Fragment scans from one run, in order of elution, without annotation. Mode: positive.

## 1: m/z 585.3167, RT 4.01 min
{180.108, 4} | {181.059, 3} | {201.135, 4} | {213.168, 3} | {245.124, 5} | {525.317, 9} | {526.315, 4} | {541.277, 4} | {583.323, 100} | {585.318, 76}

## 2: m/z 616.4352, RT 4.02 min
{157.105, 28} | {167.089, 38} | {173.140, 57} | {185.101, 59} | {201.133, 48} | {258.198, 48} | {280.179, 40} | {298.190, 24} | {387.244, 100} | {598.426, 31}

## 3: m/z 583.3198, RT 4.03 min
{110.075, 1} | {120.084, 1} | {155.076, 1} | {185.101, 1} | {481.286, 1} | {525.310, 14} | {525.383, 1} | {526.314, 3} | {527.313, 1} | {583.320, 100}

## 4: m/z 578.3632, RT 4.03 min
{103.044, 100} | {131.073, 16} | {133.091, 70} | {147.072, 26} | {163.104, 15} | {175.103, 19} | {177.119, 50} | {235.127, 24} | {561.337, 19} | {578.357, 16}

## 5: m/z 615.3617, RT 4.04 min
{167.088, 58} | {173.138, 70} | {176.113, 41} | {185.099, 84} | {201.132, 69} | {235.154, 44} | {258.195, 78} | {261.171, 50} | {280.177, 50} | {387.241, 100}

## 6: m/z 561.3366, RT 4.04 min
{103.043, 36} | {133.092, 100} | {159.104, 7} | {177.119, 78} | {180.110, 9} | {201.131, 9} | {219.134, 7} | {221.147, 19} | {403.113, 7} | {547.360, 26}

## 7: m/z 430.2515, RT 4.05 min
{120.086, 1} | {126.096, 2} | {213.112, 1} | {227.127, 2} | {255.124, 20} | {256.125, 4} | {273.135, 100} | {274.137, 15} | {275.140, 2}

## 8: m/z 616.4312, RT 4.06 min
{150.097, 38} | {173.138, 87} | {176.112, 39} | {235.152, 52} | {258.196, 100} | {261.168, 51} | {287.185, 46} | {598.419, 55} | {613.364, 69} | {614.368, 68}

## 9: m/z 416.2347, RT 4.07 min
{126.096, 4} | {190.092, 3} | {213.111, 2} | {227.126, 3} | {235.114, 3} | {255.122, 20} | {256.121, 4} | {273.134, 100} | {274.136, 19} | {416.233, 4}

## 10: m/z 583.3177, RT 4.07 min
{120.084, 5} | {129.107, 6} | {136.080, 6} | {180.107, 6} | {187.111, 5} | {203.114, 5} | {229.161, 8} | {258.125, 6} | {525.308, 20} | {583.316, 100}

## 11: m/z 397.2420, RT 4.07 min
{120.085, 33} | {128.112, 12} | {129.107, 60} | {173.134, 100} | {201.129, 14} | {209.100, 20} | {226.128, 34} | {244.139, 17} | {304.178, 12} | {373.201, 15}

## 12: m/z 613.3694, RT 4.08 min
{613.373, 100}

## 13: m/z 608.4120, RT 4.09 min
{131.075, 7} | {133.092, 100} | {134.094, 9} | {175.103, 8} | {177.119, 71} | {221.147, 15} | {315.169, 13} | {591.383, 18} | {592.386, 7} | {608.411, 8}

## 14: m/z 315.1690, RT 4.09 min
{145.023, 47} | {161.070, 35} | {163.034, 42} | {189.051, 65} | {207.062, 54} | {233.079, 81} | {251.089, 43} | {277.108, 48} | {293.154, 46} | {315.170, 100}

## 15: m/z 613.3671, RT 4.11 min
{613.369, 100}

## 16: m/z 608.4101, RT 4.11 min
{131.075, 6} | {133.091, 100} | {134.094, 7} | {175.102, 11} | {177.118, 59} | {221.146, 16} | {265.173, 7} | {591.381, 24} | {592.384, 8} | {608.409, 6}

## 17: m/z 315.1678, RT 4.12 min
{145.022, 63} | {161.069, 48} | {163.033, 34} | {189.050, 64} | {207.060, 64} | {233.077, 96} | {251.088, 46} | {277.105, 80} | {293.154, 66} | {315.168, 100}

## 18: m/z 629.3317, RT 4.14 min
{143.122, 5} | {171.116, 23} | {245.119, 27} | {246.123, 6} | {270.188, 23} | {271.192, 4} | {569.330, 8} | {585.292, 5} | {627.336, 100} | {629.335, 42}

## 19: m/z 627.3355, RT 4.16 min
{110.079, 1} | {120.083, 1} | {136.078, 1} | {171.115, 2} | {229.158, 1} | {245.118, 2} | {270.187, 2} | {569.326, 7} | {570.331, 2} | {627.336, 100}

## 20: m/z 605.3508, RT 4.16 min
{103.041, 38} | {120.083, 10} | {133.089, 100} | {147.067, 10} | {175.100, 11} | {177.116, 64} | {180.106, 9} | {221.141, 19} | {309.197, 10} | {591.374, 23}

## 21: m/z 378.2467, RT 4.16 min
{103.055, 10} | {120.083, 100} | {121.087, 10} | {188.074, 9} | {217.142, 10} | {219.152, 12} | {233.168, 11} | {263.142, 8} | {279.175, 10} | {376.234, 7}

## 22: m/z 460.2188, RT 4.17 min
{110.073, 10} | {120.085, 14} | {126.095, 18} | {180.103, 10} | {201.127, 9} | {271.122, 9} | {299.109, 72} | {300.110, 14} | {317.120, 100} | {318.124, 14}

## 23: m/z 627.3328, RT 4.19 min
{120.083, 5} | {155.072, 3} | {180.106, 5} | {183.151, 4} | {197.132, 3} | {213.161, 3} | {245.118, 6} | {569.327, 12} | {570.330, 3} | {627.331, 100}

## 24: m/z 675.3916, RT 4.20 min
{111.048, 4} | {129.106, 5} | {133.089, 9} | {155.073, 5} | {164.075, 4} | {173.085, 3} | {177.114, 6} | {244.132, 5} | {337.178, 3} | {673.353, 100}

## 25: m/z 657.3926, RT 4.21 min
{657.305, 1} | {657.395, 100}

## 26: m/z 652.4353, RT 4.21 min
{131.075, 6} | {133.090, 100} | {175.102, 9} | {177.118, 60} | {221.146, 13} | {265.174, 7} | {309.201, 6} | {635.407, 23} | {636.409, 9} | {652.433, 10}

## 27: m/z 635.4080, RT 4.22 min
{131.074, 6} | {133.090, 100} | {134.094, 6} | {175.101, 9} | {177.118, 42} | {178.120, 4} | {221.145, 11} | {265.172, 3} | {315.144, 3} | {635.404, 2}

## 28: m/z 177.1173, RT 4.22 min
{90.931, 6} | {98.099, 6} | {103.057, 20} | {106.069, 6} | {110.949, 6} | {130.069, 100} | {130.095, 7} | {131.074, 18} | {132.881, 6} | {133.075, 6}

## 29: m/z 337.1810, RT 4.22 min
{145.021, 43} | {174.078, 27} | {189.050, 46} | {196.091, 25} | {207.060, 39} | {233.076, 75} | {251.088, 40} | {277.104, 47} | {315.167, 40} | {337.180, 100}

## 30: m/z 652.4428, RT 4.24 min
{133.092, 100} | {134.096, 10} | {175.104, 10} | {177.120, 72} | {178.122, 7} | {221.148, 15} | {265.175, 7} | {635.412, 25} | {636.418, 10} | {652.439, 11}

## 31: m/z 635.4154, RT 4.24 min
{131.075, 5} | {133.092, 100} | {134.095, 6} | {175.106, 8} | {177.119, 45} | {178.124, 5} | {221.147, 8} | {311.157, 5} | {315.148, 8} | {452.236, 8}

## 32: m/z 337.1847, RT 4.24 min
{145.022, 47} | {164.076, 66} | {189.052, 68} | {196.095, 32} | {207.063, 50} | {233.080, 78} | {251.091, 34} | {277.107, 66} | {315.171, 56} | {337.186, 100}

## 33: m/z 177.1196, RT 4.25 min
{103.060, 18} | {104.064, 7} | {117.062, 6} | {118.067, 5} | {128.057, 6} | {130.043, 5} | {130.071, 100} | {131.073, 15} | {132.082, 4} | {175.128, 5}

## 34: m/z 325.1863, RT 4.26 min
{108.084, 1} | {122.064, 3} | {126.095, 3} | {136.080, 59} | {137.084, 6} | {164.076, 100} | {165.079, 10} | {180.108, 2} | {182.086, 16} | {183.087, 4}

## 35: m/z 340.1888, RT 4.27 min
{126.093, 37} | {132.085, 51} | {136.079, 74} | {160.082, 47} | {164.074, 100} | {165.080, 86} | {174.097, 36} | {224.109, 31} | {251.089, 38} | {322.130, 44}

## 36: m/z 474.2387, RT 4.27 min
{120.086, 4} | {126.094, 4} | {215.143, 3} | {229.160, 5} | {281.102, 6} | {299.112, 93} | {300.116, 16} | {317.124, 100} | {318.126, 20} | {474.243, 2}

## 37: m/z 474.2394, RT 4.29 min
{120.084, 7} | {126.095, 5} | {215.146, 3} | {281.101, 8} | {299.113, 84} | {300.115, 15} | {301.114, 3} | {317.124, 100} | {318.126, 24} | {319.127, 4}

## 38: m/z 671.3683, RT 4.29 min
{120.084, 2} | {159.095, 1} | {180.108, 2} | {182.087, 3} | {349.211, 2} | {613.365, 6} | {614.358, 2} | {615.384, 2} | {669.308, 2} | {671.368, 100}

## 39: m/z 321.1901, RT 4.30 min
{108.086, 15} | {126.096, 7} | {136.081, 14} | {150.096, 19} | {178.093, 18} | {180.107, 13} | {182.124, 9} | {196.103, 100} | {197.107, 15} | {321.191, 9}

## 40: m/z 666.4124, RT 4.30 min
{103.043, 100} | {120.081, 50} | {133.090, 63} | {136.078, 38} | {175.104, 45} | {177.117, 40} | {180.110, 47} | {215.144, 45} | {295.104, 35} | {649.387, 43}

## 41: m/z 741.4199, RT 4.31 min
{133.091, 1} | {177.119, 1} | {180.110, 1} | {229.123, 1} | {243.094, 1} | {244.135, 1} | {284.208, 1} | {305.195, 1} | {359.195, 1} | {741.421, 100}

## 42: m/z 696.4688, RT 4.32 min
{133.092, 100} | {134.094, 7} | {175.104, 9} | {177.119, 61} | {221.147, 15} | {265.176, 8} | {309.205, 6} | {679.441, 22} | {680.445, 9} | {696.469, 15}

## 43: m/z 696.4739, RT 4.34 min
{131.077, 7} | {133.093, 100} | {134.096, 7} | {175.105, 12} | {177.120, 54} | {178.125, 6} | {221.148, 14} | {679.444, 22} | {680.446, 8} | {696.471, 13}

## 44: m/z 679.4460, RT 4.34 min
{131.077, 8} | {133.092, 100} | {134.096, 6} | {175.103, 8} | {177.121, 51} | {178.123, 6} | {219.133, 5} | {221.148, 12} | {343.181, 20} | {347.202, 5}

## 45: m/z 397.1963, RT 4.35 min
{117.076, 8} | {118.072, 28} | {144.088, 9} | {146.103, 8} | {164.079, 26} | {190.097, 100} | {191.099, 13} | {351.191, 89} | {352.192, 37} | {397.196, 12}

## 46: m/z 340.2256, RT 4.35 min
{102.074, 66} | {110.076, 29} | {122.064, 41} | {133.091, 100} | {136.084, 55} | {164.079, 35} | {177.120, 45} | {180.110, 32} | {188.079, 39} | {235.097, 26}

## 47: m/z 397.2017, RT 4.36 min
{117.076, 13} | {118.072, 34} | {144.088, 14} | {146.104, 11} | {164.079, 34} | {190.098, 100} | {191.099, 20} | {351.192, 93} | {352.193, 49} | {397.197, 18}

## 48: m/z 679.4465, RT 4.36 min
{103.045, 9} | {133.092, 100} | {177.120, 56} | {180.109, 16} | {190.094, 9} | {205.105, 7} | {221.147, 13} | {343.184, 10} | {347.202, 11} | {397.195, 16}

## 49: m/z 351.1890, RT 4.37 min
{130.072, 10} | {136.084, 17} | {175.130, 10} | {177.119, 6} | {180.112, 9} | {190.094, 9} | {196.106, 100} | {197.110, 9} | {199.112, 6} | {208.088, 5}

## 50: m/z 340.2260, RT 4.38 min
{120.088, 32} | {133.105, 23} | {136.083, 30} | {148.120, 24} | {164.079, 100} | {165.080, 24} | {179.126, 22} | {180.109, 30} | {182.089, 24} | {229.124, 22}

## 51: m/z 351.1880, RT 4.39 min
{126.096, 7} | {133.093, 11} | {136.082, 8} | {144.082, 7} | {162.099, 8} | {180.109, 100} | {181.112, 25} | {196.105, 40} | {196.142, 7} | {208.072, 8}

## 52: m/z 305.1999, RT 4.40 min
{107.080, 3} | {120.087, 8} | {121.094, 5} | {136.120, 4} | {138.099, 11} | {180.110, 100} | {181.113, 11} | {243.125, 8} | {244.129, 5} | {303.145, 3}

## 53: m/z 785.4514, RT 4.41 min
{133.091, 2} | {134.097, 1} | {155.077, 1} | {177.119, 1} | {180.111, 1} | {201.128, 1} | {317.131, 1} | {351.208, 1} | {397.188, 1} | {785.452, 100}

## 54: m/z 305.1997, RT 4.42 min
{120.087, 7} | {121.093, 11} | {124.081, 4} | {126.096, 4} | {138.098, 15} | {162.101, 7} | {180.110, 100} | {181.113, 12} | {243.128, 6} | {259.097, 5}

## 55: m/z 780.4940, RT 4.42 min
{99.050, 16} | {133.091, 100} | {155.078, 35} | {177.120, 33} | {180.109, 22} | {199.109, 17} | {381.156, 14} | {763.469, 26} | {764.469, 14} | {780.494, 22}

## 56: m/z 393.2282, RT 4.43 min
{118.071, 24} | {120.087, 15} | {130.071, 9} | {144.088, 11} | {146.101, 7} | {164.078, 22} | {190.095, 82} | {194.122, 6} | {271.132, 12} | {351.187, 100}

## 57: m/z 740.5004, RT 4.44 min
{131.076, 8} | {133.092, 100} | {175.105, 10} | {177.120, 54} | {178.124, 6} | {221.148, 14} | {265.177, 7} | {723.471, 22} | {724.475, 7} | {740.499, 16}

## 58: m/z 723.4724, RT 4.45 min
{117.097, 8} | {131.076, 8} | {133.092, 100} | {175.105, 10} | {177.120, 67} | {178.123, 8} | {219.132, 7} | {221.148, 13} | {284.215, 6} | {309.207, 9}

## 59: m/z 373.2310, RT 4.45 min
{110.078, 17} | {120.087, 37} | {129.107, 24} | {133.091, 100} | {137.067, 17} | {170.069, 18} | {177.121, 65} | {180.109, 37} | {182.093, 14} | {371.204, 20}

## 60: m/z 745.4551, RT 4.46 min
{133.093, 1} | {177.118, 1} | {180.107, 1} | {187.116, 1} | {207.124, 1} | {742.423, 1} | {743.384, 1} | {745.455, 100}

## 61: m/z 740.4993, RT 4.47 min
{133.092, 100} | {134.094, 15} | {175.105, 15} | {177.121, 82} | {178.123, 17} | {221.148, 19} | {265.177, 15} | {723.468, 22} | {724.471, 15} | {740.495, 22}

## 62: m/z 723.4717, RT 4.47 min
{133.091, 100} | {166.100, 30} | {177.119, 81} | {180.111, 53} | {229.156, 30} | {245.129, 29} | {251.132, 44} | {279.183, 33} | {330.182, 31} | {397.201, 41}

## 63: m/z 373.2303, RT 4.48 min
{120.086, 100} | {133.091, 42} | {136.083, 46} | {137.065, 44} | {143.092, 44} | {180.110, 50} | {227.151, 43} | {272.182, 41} | {354.186, 50} | {371.217, 43}

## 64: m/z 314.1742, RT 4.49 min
{107.053, 22} | {126.097, 100} | {133.069, 19} | {145.069, 20} | {166.130, 17} | {194.126, 25} | {196.142, 46} | {208.144, 28} | {236.136, 40} | {250.154, 24}

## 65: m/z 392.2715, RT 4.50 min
{120.086, 100} | {121.091, 15} | {137.069, 10} | {159.097, 10} | {166.092, 18} | {180.109, 20} | {190.094, 11} | {199.188, 43} | {233.173, 28} | {279.183, 21}

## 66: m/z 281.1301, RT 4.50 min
{103.059, 40} | {107.051, 37} | {110.075, 25} | {117.082, 30} | {120.086, 100} | {122.061, 25} | {130.069, 26} | {149.032, 28} | {161.066, 30} | {180.147, 35}

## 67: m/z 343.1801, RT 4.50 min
{96.048, 72} | {103.058, 26} | {120.087, 66} | {146.066, 100} | {164.080, 42} | {166.091, 54} | {180.052, 32} | {197.135, 26} | {327.115, 27} | {343.181, 62}

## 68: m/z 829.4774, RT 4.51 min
{133.093, 1} | {155.080, 2} | {156.080, 1} | {177.124, 1} | {180.113, 1} | {181.116, 1} | {229.167, 1} | {261.089, 1} | {515.121, 1} | {829.479, 100}

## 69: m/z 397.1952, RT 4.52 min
{117.075, 7} | {118.071, 21} | {164.078, 21} | {190.095, 91} | {191.097, 12} | {272.141, 66} | {273.143, 12} | {351.187, 100} | {352.189, 21} | {397.193, 7}

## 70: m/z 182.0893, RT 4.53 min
{97.068, 11} | {97.978, 19} | {105.062, 13} | {113.967, 17} | {120.084, 22} | {133.069, 11} | {135.108, 12} | {136.082, 100} | {168.101, 13} | {173.122, 13}

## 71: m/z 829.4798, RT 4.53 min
{133.092, 6} | {136.084, 4} | {164.078, 3} | {180.110, 4} | {182.091, 7} | {272.139, 3} | {288.146, 3} | {314.180, 3} | {827.378, 3} | {829.478, 100}

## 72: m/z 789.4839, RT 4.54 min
{133.092, 1} | {155.079, 1} | {177.117, 1} | {786.460, 1} | {787.461, 1} | {789.484, 100}

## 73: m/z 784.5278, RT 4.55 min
{133.092, 100} | {134.097, 6} | {175.105, 11} | {177.121, 71} | {178.124, 7} | {221.148, 16} | {265.179, 8} | {767.500, 24} | {768.500, 12} | {784.527, 24}

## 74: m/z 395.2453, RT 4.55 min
{118.071, 15} | {133.093, 6} | {164.078, 19} | {180.109, 11} | {190.095, 71} | {191.098, 7} | {272.141, 48} | {273.142, 10} | {351.187, 100} | {352.191, 16}

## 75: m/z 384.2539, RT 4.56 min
{102.073, 40} | {120.085, 29} | {133.091, 100} | {146.097, 29} | {175.132, 29} | {177.122, 29} | {180.110, 36} | {181.112, 51} | {349.133, 41} | {382.248, 30}

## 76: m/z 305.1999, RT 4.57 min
{108.086, 16} | {120.087, 17} | {121.094, 13} | {124.081, 18} | {138.097, 19} | {162.099, 12} | {166.093, 18} | {180.110, 100} | {181.113, 13} | {245.175, 21}

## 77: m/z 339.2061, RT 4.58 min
{122.065, 2} | {126.097, 5} | {136.081, 52} | {137.084, 5} | {164.078, 100} | {165.080, 9} | {168.109, 1} | {180.109, 1} | {182.089, 18} | {183.092, 3}

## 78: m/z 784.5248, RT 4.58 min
{133.091, 100} | {177.120, 56} | {178.125, 22} | {180.110, 79} | {182.089, 23} | {217.123, 41} | {274.115, 25} | {305.199, 72} | {767.501, 32} | {784.520, 23}

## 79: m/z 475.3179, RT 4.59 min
{120.086, 24} | {180.108, 17} | {211.155, 7} | {219.158, 13} | {229.164, 100} | {230.168, 16} | {255.170, 7} | {263.149, 7} | {299.115, 11} | {317.128, 11}

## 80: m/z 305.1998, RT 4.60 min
{108.086, 17} | {120.086, 12} | {121.094, 10} | {124.081, 23} | {138.097, 20} | {162.098, 12} | {166.093, 17} | {180.110, 100} | {181.113, 13} | {245.176, 18}

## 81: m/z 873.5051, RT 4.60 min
{132.088, 2} | {133.090, 1} | {150.065, 1} | {155.076, 2} | {180.109, 3} | {221.149, 2} | {305.200, 3} | {852.522, 1} | {871.332, 1} | {873.505, 100}

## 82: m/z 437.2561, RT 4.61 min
{120.086, 48} | {141.073, 52} | {166.091, 53} | {180.110, 100} | {204.109, 47} | {295.158, 52} | {347.182, 45} | {391.215, 64} | {400.110, 73} | {418.117, 67}

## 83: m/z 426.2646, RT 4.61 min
{133.091, 14} | {144.084, 10} | {177.117, 11} | {180.109, 100} | {181.112, 12} | {196.095, 7} | {233.083, 8} | {277.108, 9} | {302.033, 13} | {403.226, 10}

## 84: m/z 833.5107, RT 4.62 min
{133.092, 1} | {155.076, 1} | {177.120, 2} | {305.199, 1} | {444.272, 1} | {829.481, 1} | {829.548, 1} | {830.480, 1} | {831.483, 1} | {833.512, 100}

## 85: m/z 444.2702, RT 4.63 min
{152.077, 25} | {154.093, 10} | {168.109, 15} | {229.143, 10} | {241.143, 10} | {283.156, 11} | {301.169, 100} | {302.172, 19} | {317.163, 15} | {444.269, 20}

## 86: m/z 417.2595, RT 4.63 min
{120.088, 22} | {130.069, 25} | {133.092, 100} | {143.123, 19} | {144.084, 60} | {159.099, 45} | {170.067, 18} | {177.120, 61} | {180.110, 75} | {294.171, 20}

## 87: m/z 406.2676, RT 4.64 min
{102.073, 44} | {133.093, 100} | {134.102, 36} | {177.123, 23} | {180.109, 76} | {185.105, 29} | {207.128, 23} | {251.117, 28} | {253.145, 22} | {404.240, 24}

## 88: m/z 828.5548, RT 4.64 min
{133.092, 100} | {175.104, 12} | {177.120, 46} | {180.111, 17} | {221.149, 19} | {305.202, 13} | {309.206, 11} | {811.531, 26} | {812.530, 12} | {828.553, 25}

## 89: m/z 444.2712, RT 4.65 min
{150.062, 14} | {152.078, 24} | {168.110, 14} | {180.111, 12} | {229.144, 14} | {283.156, 12} | {301.168, 100} | {302.171, 22} | {317.164, 18} | {444.272, 17}

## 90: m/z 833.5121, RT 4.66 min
{136.080, 4} | {155.077, 5} | {166.092, 4} | {173.088, 5} | {180.112, 12} | {182.091, 6} | {199.106, 5} | {305.200, 8} | {829.495, 5} | {833.511, 100}

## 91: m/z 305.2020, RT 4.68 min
{108.087, 21} | {120.087, 12} | {121.094, 9} | {124.082, 21} | {138.098, 20} | {162.099, 10} | {166.094, 17} | {180.111, 100} | {181.114, 13} | {245.177, 20}

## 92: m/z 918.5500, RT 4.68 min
{145.056, 2} | {162.135, 4} | {163.071, 2} | {180.111, 2} | {182.091, 3} | {305.199, 3} | {432.365, 4} | {900.540, 2} | {901.550, 2} | {918.549, 100}

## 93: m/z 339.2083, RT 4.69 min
{120.086, 1} | {126.098, 3} | {136.082, 48} | {137.085, 5} | {164.079, 100} | {165.082, 9} | {182.090, 24} | {183.093, 2} | {239.184, 1}

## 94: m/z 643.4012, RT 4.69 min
{138.099, 8} | {166.094, 32} | {168.109, 7} | {180.110, 78} | {181.113, 8} | {245.177, 17} | {246.180, 5} | {305.201, 100} | {306.204, 25} | {323.718, 6}

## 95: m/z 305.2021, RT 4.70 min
{108.087, 22} | {120.087, 15} | {121.095, 11} | {124.082, 20} | {138.099, 26} | {162.099, 11} | {166.094, 14} | {180.111, 100} | {181.114, 11} | {245.177, 15}

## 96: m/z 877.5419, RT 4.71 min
{133.092, 2} | {166.091, 1} | {177.121, 2} | {180.111, 1} | {305.201, 2} | {355.176, 1} | {873.507, 1} | {874.508, 1} | {875.524, 1} | {877.543, 100}

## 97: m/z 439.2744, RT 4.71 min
{120.087, 24} | {124.086, 24} | {133.093, 100} | {144.084, 26} | {156.085, 22} | {177.121, 82} | {180.110, 62} | {378.115, 32} | {379.117, 22} | {406.199, 24}

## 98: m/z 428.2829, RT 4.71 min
{102.072, 50} | {124.088, 33} | {126.097, 14} | {133.093, 95} | {136.084, 15} | {146.065, 16} | {155.045, 14} | {177.122, 22} | {180.111, 100} | {303.144, 14}

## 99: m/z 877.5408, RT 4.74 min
{155.079, 4} | {180.109, 15} | {182.088, 8} | {229.170, 3} | {305.201, 13} | {345.151, 3} | {355.181, 9} | {541.229, 4} | {636.293, 5} | {877.542, 100}

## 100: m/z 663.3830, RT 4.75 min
{136.083, 30} | {168.111, 28} | {180.110, 44} | {199.153, 20} | {295.110, 57} | {302.164, 100} | {303.168, 27} | {305.200, 77} | {361.192, 25} | {660.919, 28}

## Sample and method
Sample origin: Homo sapiens
MS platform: maXis
Study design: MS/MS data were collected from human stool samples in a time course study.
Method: maXis instrument, MS/MS
Material: stool
Title: Human Stool Study from Human Stool
